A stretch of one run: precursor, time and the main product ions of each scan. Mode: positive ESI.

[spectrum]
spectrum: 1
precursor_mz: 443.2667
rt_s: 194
                mz  RelativeIntensity
=====================================
          309.1920                 35
          309.2113                253
          323.2243               1000
          323.2495                 41
          327.2227                211
          341.2356                438
          383.2439                238
          383.2769                 26
          401.2629                 40
          443.2667                310

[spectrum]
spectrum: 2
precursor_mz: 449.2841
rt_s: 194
                mz  RelativeIntensity
=====================================
           59.0608                 53
          104.9914                 90
          356.0649                213
          367.2827               1000
          389.2706                143
          407.2631                 76

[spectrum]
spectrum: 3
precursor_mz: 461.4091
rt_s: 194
                mz  RelativeIntensity
=====================================
           59.0632                 18
          123.1183                 51
          195.0331                 16
          195.0470                 32
          301.1380                 30
          322.2676                 52
          370.2989                 33
          388.3144                224
          388.3351                 46
          461.4075               1000

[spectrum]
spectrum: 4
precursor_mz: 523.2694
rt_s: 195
                mz  RelativeIntensity
=====================================
          136.9301                165
          217.0202                237
          228.9855                 50
          239.0003                529
          385.2812                 65
          421.1964                278
          463.2429                319
          463.2742                118
          481.2197                144
          523.2669               1000

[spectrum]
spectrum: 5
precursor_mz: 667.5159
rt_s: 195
                mz  RelativeIntensity
=====================================
          309.2095                190
          323.2263                342
          327.2201                 94
          341.2367                144
          345.2228                 21
          383.2461                 65
          401.2518                 26
          607.4956                264
          625.5093                 40
          667.5136               1000

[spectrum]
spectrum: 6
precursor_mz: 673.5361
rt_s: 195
                mz  RelativeIntensity
=====================================
          328.2305                 18
          329.2435               1000
          367.2819                166
          389.2621                 45
          548.0394                 12
          613.2475                 31
          613.5039                 42
          631.5074                 62
          655.2053                 21
          673.5337                670

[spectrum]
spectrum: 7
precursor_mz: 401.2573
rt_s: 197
                mz  RelativeIntensity
=====================================
           59.0669                387
          173.1369                353
          240.2341                312
          289.0625                343
          323.2248               1000
          341.0980                744
          341.2344                744
          341.2445                372
          383.2520                657
          383.3252                394

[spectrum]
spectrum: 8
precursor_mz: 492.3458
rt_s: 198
                mz  RelativeIntensity
=====================================
          175.1100                233
          251.0463                251
          269.1518                465
          307.1112                266
          325.2154               1000
          363.1740                851
          411.1024                187
          419.2321                526
          475.2918                996
          492.3384                740

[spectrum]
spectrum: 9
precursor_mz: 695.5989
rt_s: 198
                mz  RelativeIntensity
=====================================
          217.0187                233
          329.2443                103
          350.2962                 59
          351.3093               1000
          411.0495                407
          635.4849                 32
          635.5146                 71
          695.5965                241

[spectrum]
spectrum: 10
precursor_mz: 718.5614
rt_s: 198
                mz  RelativeIntensity
=====================================
          184.0737                502
          229.1425                560
          239.0075                229
          421.2734                304
          433.0193                308
          603.5476               1000
          623.4337                554
          658.2105                570
          683.4921                774
          718.5586                893

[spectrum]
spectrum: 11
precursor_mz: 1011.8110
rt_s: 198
                mz  RelativeIntensity
=====================================
          667.4760                 55
          667.5153               1000
          669.5615                 74
          685.5211                 56
          727.4537                 77
          727.4956                 97
          727.5706                174
          951.6944                121
          951.7783                331
         1011.8069                952

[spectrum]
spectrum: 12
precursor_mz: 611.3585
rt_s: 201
                mz  RelativeIntensity
=====================================
          116.9646                271
          195.0366               1000
          221.0816                245
          356.0676                567
          417.2155                775
          465.2119                247
          491.2130                381
          505.2325                257
          507.2001                306
          611.3508                496

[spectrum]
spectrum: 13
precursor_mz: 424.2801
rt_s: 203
                mz  RelativeIntensity
=====================================
          133.0846                124
          149.0214                300
          237.1505                538
          239.1494                492
          256.9589                111
          323.2235               1000
          341.2373                688
          383.2424                135
          407.3173                139
          407.3418                325

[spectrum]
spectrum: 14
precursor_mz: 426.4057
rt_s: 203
                mz  RelativeIntensity
=====================================
           59.0637                632
          114.0916                 72
          190.1661                 93
          280.0684                 85
          365.9732                129
          391.3526                167
          408.3234                102
          409.3356                103
          409.3735                103
          426.4028               1000

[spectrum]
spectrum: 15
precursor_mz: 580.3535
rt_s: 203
                mz  RelativeIntensity
=====================================
          116.9677                122
          134.9780                 16
          152.9883                 30
          195.0361               1000
          373.9076                 13
          413.9164                 14
          520.2998                 32
          536.1871                 32
          580.3526                288

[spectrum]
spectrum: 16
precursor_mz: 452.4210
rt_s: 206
                mz  RelativeIntensity
=====================================
           59.0621                502
           89.0595                229
          133.0886                240
          239.1463                875
          271.9363                133
          353.3134                109
          399.3271                329
          417.2888                360
          417.3391                484
          435.3720               1000

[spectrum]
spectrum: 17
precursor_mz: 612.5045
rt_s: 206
                mz  RelativeIntensity
=====================================
          133.0870                 47
          177.1105                 45
          355.0621                 39
          355.0754                 51
          457.0208                 54
          487.0486                 73
          487.0614                 39
          595.4691                116
          595.4851                202
          612.5027               1000

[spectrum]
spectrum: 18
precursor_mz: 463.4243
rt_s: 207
                mz  RelativeIntensity
=====================================
          123.1159                 63
          317.0076                 62
          333.0498                 64
          339.0091                 75
          342.0258                138
          357.0219                102
          390.3255                139
          430.0970                118
          446.2328                 74
          463.4244               1000

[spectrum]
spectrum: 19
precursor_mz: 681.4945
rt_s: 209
                mz  RelativeIntensity
=====================================
          309.1910                 73
          487.4283                 97
          621.0308                103
          621.1732                 77
          621.2323                284
          621.2770                 52
          639.1741                 79
          664.4456                 80
          672.9775                 67
          681.4953               1000

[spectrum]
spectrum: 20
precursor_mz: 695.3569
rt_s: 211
                mz  RelativeIntensity
=====================================
           59.0633                 36
          468.9232                137
          484.9094                 70
          533.4747                182
          588.9891                192
          593.0275                154
          614.9473                 78
          642.2411                 80
          677.4506                 82
          695.3550               1000

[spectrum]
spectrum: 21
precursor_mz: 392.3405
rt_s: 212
                mz  RelativeIntensity
=====================================
           59.0629               1000
           95.0891                 74
          123.1169                167
          149.0212                578
          150.0274                280
          167.0323                 98
          168.0378                109
          271.9380                387
          355.7961                151
          356.2938                 64

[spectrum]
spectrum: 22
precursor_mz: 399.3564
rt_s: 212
                mz  RelativeIntensity
=====================================
           59.0624                771
          101.0947                131
          199.0716                203
          199.0838                161
          214.9532                156
          256.9668                196
          299.1581                529
          338.9601                556
          338.9787                135
          399.3562               1000

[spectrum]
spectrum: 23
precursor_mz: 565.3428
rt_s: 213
                mz  RelativeIntensity
=====================================
          116.9668                115
          195.0349                973
          268.9511                 38
          295.0013                 24
          310.9944                 87
          329.0105                178
          353.0441                 52
          371.0536               1000
          400.9490                 22
          565.3437                 60

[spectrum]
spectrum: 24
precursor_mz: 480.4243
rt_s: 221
                mz  RelativeIntensity
=====================================
          207.0347                 79
          223.0627                173
          266.9998                 93
          281.0504                310
          297.0833                 77
          355.0551                 92
          445.1164                137
          463.1415                240
          463.3966               1000
          480.4277                564

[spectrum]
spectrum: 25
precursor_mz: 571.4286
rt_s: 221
                mz  RelativeIntensity
=====================================
           89.0611                 55
          133.0848                111
          195.0368                216
          372.2284                 73
          447.9983                 64
          535.4538                 52
          554.3667                 53
          554.4348                 89
          562.9115                224
          571.4290               1000

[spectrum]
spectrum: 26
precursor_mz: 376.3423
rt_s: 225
                mz  RelativeIntensity
=====================================
           57.0737                 25
           71.0869                 54
           83.0865                 29
           95.0850                 30
          182.1864                 26
          267.2693                244
          285.2766                 60
          341.3040               1000
          359.3128                531
          376.3396                101

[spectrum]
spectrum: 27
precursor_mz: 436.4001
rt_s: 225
                mz  RelativeIntensity
=====================================
           89.0604                 71
          133.0844                 55
          195.1204                209
          289.9843                 48
          314.9737                 50
          315.9988                112
          419.3033                 77
          419.3698               1000
          419.3972                129
          436.3994                178

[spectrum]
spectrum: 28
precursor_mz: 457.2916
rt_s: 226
                mz  RelativeIntensity
=====================================
          232.9850                483
          250.9960                268
          256.9608                271
          311.0149                269
          314.9801                436
          323.2238               1000
          337.2438                322
          341.2476                323
          396.9880                990
          457.2965                241

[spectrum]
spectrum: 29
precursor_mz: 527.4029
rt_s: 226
                mz  RelativeIntensity
=====================================
          133.0822                203
          177.1148                292
          257.0366                352
          328.1992                477
          341.3489                324
          378.9941                256
          384.2369                516
          416.0274                627
          416.0519                179
          518.8939               1000

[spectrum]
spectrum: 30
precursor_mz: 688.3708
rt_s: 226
                mz  RelativeIntensity
=====================================
          105.0686                102
          285.1821                201
          391.1802                118
          431.2270                740
          549.2639                279
          551.2864               1000
          556.0751                210
          628.1940                149
          671.3147                411
          671.3358                654

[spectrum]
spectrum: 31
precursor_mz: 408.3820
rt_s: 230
                mz  RelativeIntensity
=====================================
          113.1336                 74
          149.0238               1000
          167.0327                200
          195.0382                 72
          195.1205                 85
          279.1631                103
          373.3492                119
          391.2814                673
          391.3521                828
          408.3817                860

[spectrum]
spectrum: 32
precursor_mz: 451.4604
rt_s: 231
                mz  RelativeIntensity
=====================================
           59.0633                 79
           84.0848                 29
           89.0596                 41
          123.1196                 47
          151.1010                 24
          195.0460                 36
          347.3177                 81
          348.3247                226
          434.3882                104
          451.4622               1000

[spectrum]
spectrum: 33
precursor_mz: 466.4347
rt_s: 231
                mz  RelativeIntensity
=====================================
           59.0631                884
          116.9730                137
          133.0831                 49
          466.4341               1000

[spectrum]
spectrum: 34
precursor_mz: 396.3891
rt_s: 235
                mz  RelativeIntensity
=====================================
           59.0625                513
          101.0609                161
          149.0224               1000
          249.0717                116
          261.1440                126
          320.3036                102
          336.3228                185
          379.2114                581
          379.3159                115
          396.3917                207

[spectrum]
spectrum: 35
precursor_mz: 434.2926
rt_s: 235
                mz  RelativeIntensity
=====================================
           79.0641                 37
          180.0702                 56
          371.8876                 40
          374.2713               1000
          392.2908                374
          434.2919                793

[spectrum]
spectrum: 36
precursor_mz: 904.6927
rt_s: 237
                mz  RelativeIntensity
=====================================
          177.1101                 23
          904.6951               1000

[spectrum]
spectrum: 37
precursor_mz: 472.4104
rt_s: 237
                mz  RelativeIntensity
=====================================
           59.0643                506
          195.0398                179
          249.1097                 34
          271.9864                 18
          329.9578                 99
          437.3536                 91
          455.3336                122
          472.4117               1000

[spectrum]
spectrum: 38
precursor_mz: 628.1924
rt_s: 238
                mz  RelativeIntensity
=====================================
          223.0637                217
          266.9988                148
          281.0515                167
          297.0833                 80
          341.0179                158
          355.0695                878
          371.1003               1000
          429.0864                133
          445.1212                236
          628.1922                475

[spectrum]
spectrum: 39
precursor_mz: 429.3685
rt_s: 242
                mz  RelativeIntensity
=====================================
           59.0628                801
          116.9697                130
          195.0371                496
          299.0271                138
          317.0907                198
          329.0123                121
          341.0187                492
          371.0546               1000
          383.3326                122
          429.3647                634

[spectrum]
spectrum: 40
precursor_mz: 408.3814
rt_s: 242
                mz  RelativeIntensity
=====================================
           71.0870                 53
          149.0227               1000
          167.0329                139
          225.0592                 46
          279.1595                 90
          345.3482                 52
          391.2851                434
          391.3545                963
          391.3921                 40
          408.3837                875

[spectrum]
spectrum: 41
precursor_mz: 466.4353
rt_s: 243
                mz  RelativeIntensity
=====================================
           59.0628                411
          425.3506                127
          431.0644                 77
          431.3427                383
          449.3482                 26
          466.4364               1000

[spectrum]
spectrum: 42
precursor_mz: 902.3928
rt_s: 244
                mz  RelativeIntensity
=====================================
          571.1614                 12
          649.2079                 43
          689.2396                 51
          729.2711                 17
          767.2852                126
          807.3161                104
          882.5158                 24
          885.3606               1000
          887.3101                 27
          902.3879                 98

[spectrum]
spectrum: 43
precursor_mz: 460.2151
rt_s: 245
                mz  RelativeIntensity
=====================================
           83.0531                 20
           91.0562                541
          119.0865               1000
          197.0369                 93
          235.1506                 68
          315.1059                197
          315.1246                 39
          375.1437                258
          377.0610                215
          460.2167                774

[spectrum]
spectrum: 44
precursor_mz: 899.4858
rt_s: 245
                mz  RelativeIntensity
=====================================
          891.3648               1000
          891.4188                 63

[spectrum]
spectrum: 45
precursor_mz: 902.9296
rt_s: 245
                mz  RelativeIntensity
=====================================
          571.1637                 12
          649.2102                 43
          689.2415                 51
          729.2725                 15
          767.2886                125
          768.2914                 29
          807.3196                 96
          808.3216                 24
          885.3642               1000
          886.3678                458

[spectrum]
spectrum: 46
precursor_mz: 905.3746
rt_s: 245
                mz  RelativeIntensity
=====================================
          767.2847                 13
          768.2922                 13
          769.2871                 34
          770.2977                 49
          809.3251                 19
          810.3283                 40
          885.3643                176
          886.3694                134
          887.3728                 96
          888.3749               1000

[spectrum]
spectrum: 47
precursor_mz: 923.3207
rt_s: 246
                mz  RelativeIntensity
=====================================
           59.0641                 14
          649.1968                 34
          689.2388                 22
          767.2840                 37
          885.3612                514
          886.3632                254
          902.4020                 56
          903.3989                 47
          909.3499                 65
          923.3204               1000

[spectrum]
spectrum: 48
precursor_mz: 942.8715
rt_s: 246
                mz  RelativeIntensity
=====================================
          552.4145                 88
          767.2832                 32
          767.3092                 44
          885.3572                382
          886.3587                 34
          904.3439               1000
          904.4132                 34
          934.3289                 28
          934.3837                 35
          942.8685                587

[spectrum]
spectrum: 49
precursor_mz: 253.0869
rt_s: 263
                mz  RelativeIntensity
=====================================
           59.0635                385
           88.9383                 23
          114.9532                 26
          116.9681                725
          134.9795                 54
          152.9904                 23
          195.0363               1000
          253.0891                112

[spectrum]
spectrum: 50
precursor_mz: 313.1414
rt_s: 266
                mz  RelativeIntensity
=====================================
           65.0443                 14
           91.0541                854
           98.9753                 26
          118.0877                 32
          121.0268                 26
          144.9261                 32
          149.0221               1000
          205.0812                392
          295.1642                 60
          296.2173                 80

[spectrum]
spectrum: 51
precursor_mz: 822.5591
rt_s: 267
                mz  RelativeIntensity
=====================================
           59.0598                 13
          184.0717                265
          639.5027                 16
          763.4839                 23
          804.4866                 12
          804.5470                941
          805.4517                 12
          805.4857                 18
          822.5616               1000

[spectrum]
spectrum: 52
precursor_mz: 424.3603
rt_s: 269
                mz  RelativeIntensity
=====================================
           89.0614                259
          133.0874                289
          149.0248                167
          177.1080                162
          239.1494               1000
          259.9453                 49
          259.9612                147
          407.3363                615
          424.3625                682

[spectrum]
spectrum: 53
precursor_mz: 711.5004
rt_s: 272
                mz  RelativeIntensity
=====================================
          156.1491                 27
          233.2261                 13
          240.2223                 26
          303.3057                142
          321.3149                172
          338.3419                281
          516.4568                 19
          517.4722               1000
          711.4957                204

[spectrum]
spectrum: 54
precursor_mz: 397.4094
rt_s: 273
                mz  RelativeIntensity
=====================================
           59.0633               1000
           60.0659                114
           83.0860                 19
          181.1530                 20
          256.9634                 16
          303.3094                 19
          321.3186                 53
          322.3156                 16
          338.3412                451
          339.3424                100

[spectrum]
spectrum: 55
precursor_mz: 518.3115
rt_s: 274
                mz  RelativeIntensity
=====================================
          123.1195                 58
          180.9780                115
          198.9904                 31
          360.3222               1000
          379.3185                 43
          444.3783                 60
          444.3909                 86
          445.3861                175
          476.3178                 32
          518.3078                890

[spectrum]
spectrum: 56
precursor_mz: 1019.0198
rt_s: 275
                mz  RelativeIntensity
=====================================
          338.3388                 45
          343.3471                 36
          344.3504               1000
          680.6728                 14
          681.6811                795
         1019.0151                170

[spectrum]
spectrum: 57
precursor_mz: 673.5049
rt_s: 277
                mz  RelativeIntensity
=====================================
          184.0730               1000
          195.0355                 88
          335.1240                919
          336.1292                921
          338.3422                231
          479.4744                893
          548.0099                367
          560.0585                371

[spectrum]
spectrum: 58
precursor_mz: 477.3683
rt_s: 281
                mz  RelativeIntensity
=====================================
           59.0629                661
          195.0337                 44
          223.0528                 37
          271.2076                 73
          279.1155                 88
          284.9330                 50
          335.1725                 72
          361.0884                 88
          417.1617                217
          477.3687               1000

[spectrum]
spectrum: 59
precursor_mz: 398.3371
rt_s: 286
                mz  RelativeIntensity
=====================================
           59.0616                177
           59.0717                 74
           60.0636                 90
          315.9859                138
          338.3441               1000
          339.3423                 71
          361.7924                147
          368.4223                 37

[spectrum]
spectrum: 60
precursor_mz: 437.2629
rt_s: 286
                mz  RelativeIntensity
=====================================
           59.0626                280
           71.0870                151
          149.0194                311
          256.9622                432
          256.9750                377
          274.9791                149
          276.1678                348
          420.3175               1000
          420.3428                368
          437.2669                814

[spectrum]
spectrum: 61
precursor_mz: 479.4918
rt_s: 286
                mz  RelativeIntensity
=====================================
           59.0630                 84
          123.1130                 26
          195.0462                 33
          241.1585                 68
          314.9890                123
          340.3536                 58
          375.3474                 92
          376.3497                208
          462.4226                170
          479.4901               1000

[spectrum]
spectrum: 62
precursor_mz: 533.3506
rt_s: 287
                mz  RelativeIntensity
=====================================
           59.0631                119
          116.9683                 96
          195.0363               1000
          196.0353                230
          390.9717                 65
          441.9683                 23
          441.9896                104
          472.9970                288
          498.4284                 99
          533.3483                859

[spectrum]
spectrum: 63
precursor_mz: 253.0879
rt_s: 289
                mz  RelativeIntensity
=====================================
           59.0635                375
           88.9378                 30
          114.9526                 31
          116.9686                706
          134.9783                 65
          152.9888                 26
          195.0363               1000
          253.0890                 95

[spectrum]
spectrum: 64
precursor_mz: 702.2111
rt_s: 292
                mz  RelativeIntensity
=====================================
          223.0636                143
          281.0513                160
          297.0819                 96
          341.0170                234
          355.0695                687
          371.1010                584
          429.0884                411
          445.1181                424
          667.1740                131
          702.2106               1000

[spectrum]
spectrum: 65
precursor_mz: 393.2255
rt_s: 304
                mz  RelativeIntensity
=====================================
           59.0649                 82
          149.0226                466
          151.0243                168
          195.0389                141
          244.9265                140
          333.0118                 98
          333.3055                 98
          366.9706                137
          376.2600               1000
          376.2888                 69

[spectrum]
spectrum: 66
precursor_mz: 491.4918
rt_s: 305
                mz  RelativeIntensity
=====================================
           59.0625                219
          123.1174                 19
          195.0364                 13
          210.1828                 14
          317.3284                 34
          352.3522                 12
          418.3665                 20
          418.3989                 90
          474.1430                 14
          491.4911               1000

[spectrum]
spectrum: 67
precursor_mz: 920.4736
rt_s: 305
                mz  RelativeIntensity
=====================================
          503.1772                 45
          504.1776                 44
          505.2027                827
          531.4841                 51
          532.4908                 96
          625.4960                 44
          833.4352                370
          903.3281                 68
          903.3578                100
          920.4758               1000

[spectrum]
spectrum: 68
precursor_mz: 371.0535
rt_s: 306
                mz  RelativeIntensity
=====================================
           59.0640                165
          116.9669                570
          179.0004                 48
          195.0345               1000
          232.9836                123
          268.9555                132
          311.0002                395
          329.0073                325
          353.0331                168
          371.0509                929

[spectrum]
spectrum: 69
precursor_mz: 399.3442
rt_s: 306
                mz  RelativeIntensity
=====================================
           59.0642                124
          101.0986                139
          129.0523                144
          199.0707                569
          255.1945                276
          256.9641                868
          273.2051                114
          299.1598                598
          338.9662               1000
          356.9713                631

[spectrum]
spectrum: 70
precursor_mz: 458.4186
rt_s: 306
                mz  RelativeIntensity
=====================================
           59.0642                 72
          156.1399                 52
          171.0999                 64
          174.1477                129
          325.3111                146
          397.9892                113
          423.3794                 96
          441.3203                 43
          441.3974                 54
          458.4157               1000

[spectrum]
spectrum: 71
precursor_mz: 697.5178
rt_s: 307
                mz  RelativeIntensity
=====================================
          430.3615                  9
          430.3907                  9
          503.1802                 10
          503.4555                134
          503.4881                 23
          514.4521                152
          514.5012                  5
          599.5120                 11
          638.4460                240
          697.5220               1000

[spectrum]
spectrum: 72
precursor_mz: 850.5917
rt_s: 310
                mz  RelativeIntensity
=====================================
          184.0721                179
          237.0872                 12
          573.4814                 18
          573.5085                  9
          696.5051                 25
          709.4727                 15
          832.5272                 12
          832.5765                790
          833.5468                 38
          850.5986               1000

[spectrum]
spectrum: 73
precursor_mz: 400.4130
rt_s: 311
                mz  RelativeIntensity
=====================================
          200.0712                 64
          257.9657                121
          300.1619                 78
          352.4002                113
          357.9764                128
          364.3823                115
          382.4023                438
          383.2814                 89
          383.3439                192
          400.4170               1000

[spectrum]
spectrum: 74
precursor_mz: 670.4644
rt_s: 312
                mz  RelativeIntensity
=====================================
           59.0575                114
           59.0635                 38
          135.0776                115
          385.2989                244
          501.3574               1000
          653.4116                381
          653.4407                761

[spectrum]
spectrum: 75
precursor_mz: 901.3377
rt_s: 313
                mz  RelativeIntensity
=====================================
          431.1406                 39
          509.1880                 14
          623.5052                618
          624.5069                805
          783.2733                 70
          876.5453                 74
          884.5349                111
          901.3446               1000

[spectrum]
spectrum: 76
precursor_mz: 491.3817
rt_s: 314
                mz  RelativeIntensity
=====================================
           59.0626               1000
           59.9255                 23
          195.0326                138
          318.9797                 13
          377.3340                 14
          418.3708                 30
          491.3818                985

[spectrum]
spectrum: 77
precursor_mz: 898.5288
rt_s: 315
                mz  RelativeIntensity
=====================================
          146.9771                 12
          184.0705                 49
          520.4940                 15
          713.5411                 36
          715.4537                 75
          715.4811                219
          839.4401                 94
          839.4601                 83
          840.5750                 39
          898.5333               1000

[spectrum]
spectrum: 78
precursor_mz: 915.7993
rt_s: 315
                mz  RelativeIntensity
=====================================
           59.0629                183
          192.0249                239
          517.4667                403
          519.5109                246
          724.5302               1000
          730.5549                339
          817.5842                148
          828.5110                311
          857.5657                152
          915.8109                693

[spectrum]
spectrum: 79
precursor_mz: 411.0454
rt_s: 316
                mz  RelativeIntensity
=====================================
          149.0221                 45
          217.0167               1000
          411.0454                182

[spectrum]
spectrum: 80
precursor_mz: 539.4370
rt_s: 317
                mz  RelativeIntensity
=====================================
          123.1146                 89
          191.1090                320
          252.1908                198
          380.3469                620
          418.4030                539
          428.4006                184
          446.3951               1000
          519.4736                203
          519.5021                 81
          522.4116                590

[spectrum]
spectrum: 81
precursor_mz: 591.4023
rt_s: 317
                mz  RelativeIntensity
=====================================
           59.0621                 43
           59.0689                 27
          195.0352                 32
          368.3342                 88
          448.9893                 73
          533.3479               1000
          591.4034                210

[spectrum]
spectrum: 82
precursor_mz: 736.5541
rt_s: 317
                mz  RelativeIntensity
=====================================
          104.1083                222
          125.0030                 61
          184.0718                716
          446.4035                287
          519.4874               1000
          520.4965                155
          551.4979                191
          678.5015                988
          678.5486                142
          718.5159                807

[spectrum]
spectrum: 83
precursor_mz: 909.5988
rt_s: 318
                mz  RelativeIntensity
=====================================
          385.2724                 17
          386.2757                 16
          723.5311                105
          724.5350               1000

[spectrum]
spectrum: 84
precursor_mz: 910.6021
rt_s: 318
                mz  RelativeIntensity
=====================================
          184.0731                 12
          385.2702                 14
          386.2745                 14
          723.5329                 83
          724.5342                187
          725.5378               1000
          852.5506                131

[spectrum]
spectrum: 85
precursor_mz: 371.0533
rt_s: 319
                mz  RelativeIntensity
=====================================
          116.9678                508
          195.0355                933
          232.9852                 89
          250.9935                111
          268.9498                249
          286.9613                 99
          293.0032                150
          310.9936                195
          329.0045                 92
          371.0555               1000

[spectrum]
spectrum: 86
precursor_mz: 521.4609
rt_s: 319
                mz  RelativeIntensity
=====================================
          123.1169                220
          124.1204                118
          381.3513                 71
          382.3609                123
          419.4100                 39
          420.4115                 76
          430.3919                 35
          447.4019                367
          448.4038               1000

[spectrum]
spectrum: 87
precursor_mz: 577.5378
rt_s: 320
                mz  RelativeIntensity
=====================================
           59.0664                 18
          195.0350                 29
          381.3651                 13
          383.3453                 49
          418.3954                 10
          446.3964                 79
          446.4167                 18
          517.0944                 11
          519.4867               1000
          520.4101                 15

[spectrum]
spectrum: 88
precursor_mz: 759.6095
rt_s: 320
                mz  RelativeIntensity
=====================================
          184.0715                334
          371.0588                128
          519.4888                496
          532.4906                 58
          565.0778                100
          699.4472                 89
          700.4266                273
          700.4487                210
          701.5580               1000
          759.6198                 74

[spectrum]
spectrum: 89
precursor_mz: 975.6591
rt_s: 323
                mz  RelativeIntensity
=====================================
           59.0621                 39
          441.9893                 38
          636.0263                 30
          723.5345                212
          780.5468                 50
          781.5473                233
          887.4612                142
          915.4418                 36
          917.5926                207
          975.6660               1000

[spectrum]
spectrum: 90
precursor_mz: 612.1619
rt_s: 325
                mz  RelativeIntensity
=====================================
          207.0298                 94
          223.0639                287
          225.0428                 94
          281.0505                791
          297.0819                582
          299.0597                293
          355.0700               1000
          373.0782                126
          595.1402                267
          612.1599                850

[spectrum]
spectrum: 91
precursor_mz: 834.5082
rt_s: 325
                mz  RelativeIntensity
=====================================
          339.2911                 12
          385.2738                 13
          649.5159                866
          693.4838                327
          834.5170               1000

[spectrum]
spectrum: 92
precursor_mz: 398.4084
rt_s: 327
                mz  RelativeIntensity
=====================================
           59.0629               1000
          217.9535                 40
          257.9774                 32
          340.3609                365
          381.2227                 13
          381.3412                 13
          381.3798                 13
          398.4121                190

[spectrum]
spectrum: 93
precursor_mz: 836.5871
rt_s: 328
                mz  RelativeIntensity
=====================================
          184.0734                103
          649.5147                 93
          650.5177                133
          651.5231               1000
          695.4708                 28
          695.5015                 63
          774.4249                 11
          778.5367                822

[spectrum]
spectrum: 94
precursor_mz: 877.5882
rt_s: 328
                mz  RelativeIntensity
=====================================
          313.2736                 38
          314.2792                 37
          599.5021                210
          600.5046               1000
          860.4927                 31
          860.5313                225

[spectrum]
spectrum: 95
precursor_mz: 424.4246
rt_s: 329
                mz  RelativeIntensity
=====================================
           59.0628               1000
           89.0592                 47
          133.0856                 39
          196.0538                 26
          239.1479                174
          364.2546                 26
          366.3748                 27
          407.3109                 47
          407.3311                 83
          424.4289                444

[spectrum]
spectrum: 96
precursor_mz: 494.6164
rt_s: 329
                mz  RelativeIntensity
=====================================
           59.0635                161
          251.0449                664
          364.1549                600
          364.1630               1000
          365.1777                801
          477.4325                687

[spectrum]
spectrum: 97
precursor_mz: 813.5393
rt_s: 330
                mz  RelativeIntensity
=====================================
          184.0732                176
          623.5012                116
          624.5048                953
          628.5217                127
          672.4916                 73
          730.5380                 56
          754.5332                 95
          755.5365               1000
          796.5134                165
          813.5329                242

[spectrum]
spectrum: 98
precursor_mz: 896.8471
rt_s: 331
                mz  RelativeIntensity
=====================================
          184.0725                164
          185.0732                 18
          531.4886                316
          697.5142                 46
          838.5443                 18
          876.7256                 36
          878.5677                580
          878.6373                 27
          879.5698               1000
          880.5693                575

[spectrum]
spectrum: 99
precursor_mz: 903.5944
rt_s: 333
                mz  RelativeIntensity
=====================================
          625.5199                181
          626.5196               1000
          717.4844                114
          720.4944                116
          725.5460                111
          844.4812                145
          878.5438                103
          878.5708                136
          879.5705                203
          886.5518                172

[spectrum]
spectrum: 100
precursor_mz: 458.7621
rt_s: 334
                mz  RelativeIntensity
=====================================
           86.0975                 21
          162.9463                 23
          163.0161                 32
          179.0401                 30
          209.0497                 17
          219.0646                 13
          231.0663                 27
          367.1708                 11
          367.1945               1000
          458.7600                280

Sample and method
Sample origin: Mus musculus
Material: Retina
Method: positive ion mode
Health: control
Genotype: db/m control
Project: Metabolomics Workbench ST000667 - GNPS - Diabetic Microvascular Plasma/Tissue Comparison
Tags: Metabolomics Workbench, ST000667, MS analysis
